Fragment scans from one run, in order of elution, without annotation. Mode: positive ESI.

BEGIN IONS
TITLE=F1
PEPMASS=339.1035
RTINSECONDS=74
185.021 6
237.040 4
251.067 4
261.078 100
262.080 11
269.076 7
297.135 11
321.097 25
322.105 5
END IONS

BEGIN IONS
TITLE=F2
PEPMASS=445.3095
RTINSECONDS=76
156.121 4
233.053 4
235.075 5
253.079 4
255.187 6
269.077 5
269.190 4
281.104 7
297.127 5
367.275 13
368.277 8
383.072 4
409.296 62
410.301 16
427.305 100
428.305 22
445.313 12
END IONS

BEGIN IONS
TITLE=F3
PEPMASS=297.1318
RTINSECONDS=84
175.046 2
219.102 6
221.085 7
245.081 3
271.096 2
279.123 11
295.120 2
297.133 100
END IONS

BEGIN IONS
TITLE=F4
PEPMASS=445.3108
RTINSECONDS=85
212.182 5
237.177 6
269.191 5
367.275 19
368.276 5
409.293 60
410.299 14
427.305 100
428.307 25
445.315 11
END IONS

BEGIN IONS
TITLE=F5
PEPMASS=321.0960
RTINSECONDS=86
259.097 100
260.099 17
261.079 14
321.094 9
END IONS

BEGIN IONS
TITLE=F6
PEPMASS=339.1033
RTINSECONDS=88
149.000 4
167.010 4
233.052 10
251.063 9
261.076 100
262.079 13
269.075 10
279.086 5
297.131 15
321.096 26
322.101 5
339.106 15
END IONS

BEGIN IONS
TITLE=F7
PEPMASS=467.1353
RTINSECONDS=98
179.036 11
205.059 9
223.065 9
235.069 11
241.077 9
245.057 16
247.064 15
251.059 16
253.077 13
257.054 9
263.065 47
265.079 13
269.073 17
275.060 23
279.057 9
281.099 100
282.100 21
291.070 8
293.068 39
299.084 14
300.084 10
309.074 15
311.078 28
318.089 30
325.064 8
327.091 12
389.249 10
449.284 8
END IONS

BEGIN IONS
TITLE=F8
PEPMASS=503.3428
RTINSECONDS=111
136.084 23
140.119 7
141.119 8
181.137 12
186.117 7
211.151 9
220.137 35
221.141 10
229.161 10
239.177 12
240.183 8
247.098 89
248.127 33
249.137 7
277.105 27
282.216 7
310.210 16
347.192 7
396.250 17
414.254 26
445.279 22
467.316 13
485.327 64
486.333 16
487.299 100
488.302 18
501.274 8
503.340 7
END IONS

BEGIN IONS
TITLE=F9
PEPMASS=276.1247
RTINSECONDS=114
180.928 7
198.939 37
216.949 39
234.958 100
235.959 5
236.950 8
252.968 19
END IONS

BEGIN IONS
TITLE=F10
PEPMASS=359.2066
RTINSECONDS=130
158.093 6
184.110 5
186.086 10
187.094 36
188.101 6
229.137 32
230.145 5
233.145 5
238.116 5
239.123 50
240.124 14
253.172 14
266.132 4
281.168 100
282.173 26
290.902 6
341.199 11
END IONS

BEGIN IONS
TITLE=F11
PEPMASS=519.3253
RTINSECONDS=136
136.084 8
212.181 6
220.139 9
248.133 11
459.296 19
460.300 8
501.319 100
502.320 32
503.324 6
519.328 53
END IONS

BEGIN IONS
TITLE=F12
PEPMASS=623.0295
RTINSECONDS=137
245.940 8
247.939 8
267.946 10
269.942 10
274.939 9
287.953 9
289.951 18
290.933 10
291.945 10
309.953 10
311.954 9
329.962 15
331.959 32
349.967 12
351.965 10
352.946 11
373.964 10
391.978 8
393.972 36
413.978 24
415.972 12
455.985 31
475.992 34
477.988 38
540.006 88
541.003 14
558.016 33
623.033 100
END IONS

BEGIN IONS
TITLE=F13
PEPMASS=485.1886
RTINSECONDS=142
248.105 8
250.091 7
262.095 7
263.096 8
265.111 8
278.089 10
280.102 12
281.105 23
292.103 25
293.103 7
334.143 8
346.143 14
362.140 11
364.157 11
365.119 10
376.154 20
394.165 100
395.170 31
412.176 15
413.175 6
419.162 29
420.158 11
423.193 10
437.170 10
449.169 12
467.182 26
468.185 9
485.192 36
END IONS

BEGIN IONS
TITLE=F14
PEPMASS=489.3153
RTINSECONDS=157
198.171 4
204.144 6
232.137 14
331.207 4
428.850 7
429.288 18
430.292 5
446.866 5
471.308 100
472.311 32
473.315 4
489.317 46
END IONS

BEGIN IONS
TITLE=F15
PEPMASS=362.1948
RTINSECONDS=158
230.155 6
239.120 8
242.130 10
243.865 6
245.179 19
246.187 8
253.173 9
254.886 7
266.857 7
269.923 6
272.134 11
272.894 8
273.177 32
274.172 9
281.166 22
282.169 7
288.162 9
290.897 7
299.910 7
300.900 5
301.168 14
306.178 6
318.167 7
362.198 100
END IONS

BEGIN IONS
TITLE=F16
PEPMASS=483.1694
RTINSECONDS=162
275.085 19
276.085 5
277.101 5
321.089 10
359.132 8
399.121 5
405.145 25
406.149 6
423.154 100
424.155 26
425.164 4
483.174 20
END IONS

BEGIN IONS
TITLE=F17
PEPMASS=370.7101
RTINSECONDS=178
218.072 9
227.128 13
236.133 12
253.187 11
267.104 28
285.114 49
286.115 9
318.704 13
319.203 9
321.698 47
322.198 10
322.690 23
323.191 16
330.706 100
331.207 35
331.697 26
332.199 12
334.181 11
339.709 73
340.211 23
340.702 26
352.191 19
352.700 11
354.888 10
355.153 19
361.702 21
362.205 15
370.709 43
END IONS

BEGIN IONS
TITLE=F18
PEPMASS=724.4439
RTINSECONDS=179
408.241 1
436.279 16
437.282 4
496.293 1
567.334 1
662.441 3
663.465 1
664.427 1
706.440 2
707.433 2
724.444 100
END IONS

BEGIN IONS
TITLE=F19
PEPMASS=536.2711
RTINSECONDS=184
341.183 6
515.251 8
515.752 6
518.261 100
519.263 29
520.269 5
536.270 65
END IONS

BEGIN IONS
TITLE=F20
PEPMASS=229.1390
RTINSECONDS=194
159.099 4
171.099 5
185.115 10
186.121 5
213.107 45
214.115 100
215.121 14
229.138 96
END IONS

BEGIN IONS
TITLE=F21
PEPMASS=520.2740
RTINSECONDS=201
257.191 4
341.192 6
518.264 100
520.278 29
END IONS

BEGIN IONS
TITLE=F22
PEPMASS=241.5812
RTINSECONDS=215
137.080 6
159.102 6
171.099 12
185.115 24
186.118 6
187.093 8
199.094 6
213.107 100
214.115 90
215.120 11
END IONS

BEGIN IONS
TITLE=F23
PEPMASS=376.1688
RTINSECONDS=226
222.038 5
223.045 22
224.047 5
225.042 6
247.044 3
248.054 4
249.056 3
260.052 3
261.059 8
262.066 9
263.065 4
274.065 17
275.070 4
276.066 4
278.063 8
288.081 21
289.081 5
290.078 7
302.097 7
303.100 5
304.089 3
316.110 3
330.124 3
332.109 13
334.112 3
346.119 7
347.129 3
376.169 100
END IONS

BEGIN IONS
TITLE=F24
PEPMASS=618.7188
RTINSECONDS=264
164.117 22
223.053 19
253.065 23
287.954 18
309.954 20
331.961 18
393.976 36
413.979 17
415.973 20
455.984 19
476.003 32
477.993 32
531.702 15
532.699 69
533.196 60
533.705 68
534.202 32
534.701 21
540.008 73
554.702 19
555.706 100
556.209 57
556.710 48
557.206 48
558.018 34
596.206 26
597.202 15
618.719 61
END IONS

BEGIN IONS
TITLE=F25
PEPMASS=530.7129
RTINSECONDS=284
302.133 22
304.116 19
357.683 30
358.184 17
358.682 29
359.178 58
359.680 33
360.178 50
360.676 32
362.698 42
364.696 17
373.681 20
374.676 22
375.171 17
380.687 100
381.186 25
381.685 65
382.184 43
382.683 26
403.689 75
404.186 43
404.686 70
405.187 40
405.685 25
444.701 18
467.205 16
467.702 22
468.191 17
END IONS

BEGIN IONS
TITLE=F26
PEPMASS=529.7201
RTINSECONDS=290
302.130 18
357.682 36
358.177 16
358.682 33
359.176 39
359.682 20
360.175 31
362.696 28
363.198 15
363.696 22
364.191 19
373.676 22
374.182 18
380.684 100
381.187 46
381.682 88
382.182 35
382.682 24
385.699 15
403.686 83
404.185 48
404.685 63
405.184 31
405.687 17
443.696 14
466.697 31
467.199 17
467.699 30
END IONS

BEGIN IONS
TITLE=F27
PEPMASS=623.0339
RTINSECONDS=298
208.966 7
243.943 8
245.938 12
267.945 6
269.940 11
274.934 14
287.950 11
289.944 14
290.931 7
311.960 7
329.967 9
331.953 18
333.953 8
349.960 9
351.956 11
352.943 14
393.970 31
411.983 7
413.975 19
415.975 17
455.982 26
457.987 7
475.992 23
477.988 32
540.005 62
540.999 8
558.012 20
623.030 100
END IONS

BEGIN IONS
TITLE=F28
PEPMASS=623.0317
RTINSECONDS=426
245.934 14
287.952 13
331.955 29
340.358 23
349.968 16
351.965 14
373.975 14
393.974 34
413.978 17
415.964 18
455.986 48
457.982 15
475.996 37
477.989 35
540.004 98
541.011 14
558.022 57
559.030 11
623.035 100
END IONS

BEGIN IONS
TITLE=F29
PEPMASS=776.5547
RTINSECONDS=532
346.271 3
496.329 3
706.627 6
774.290 3
776.562 100
END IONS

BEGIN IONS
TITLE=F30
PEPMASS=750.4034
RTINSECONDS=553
693.347 12
694.350 6
695.343 6
709.376 100
710.378 42
711.376 50
712.377 16
END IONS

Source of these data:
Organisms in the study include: Streptomyces cattleya RLe1, Streptomyces mobaraensis RLe3, Streptomyces albospinus RLe7, Streptomyces lividans RLe9
Acquired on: micrOTOF-Q II
Time: 96 hours
Medium: solid medium
Project: Lychnophora ericoides Endophytes Coculture 02
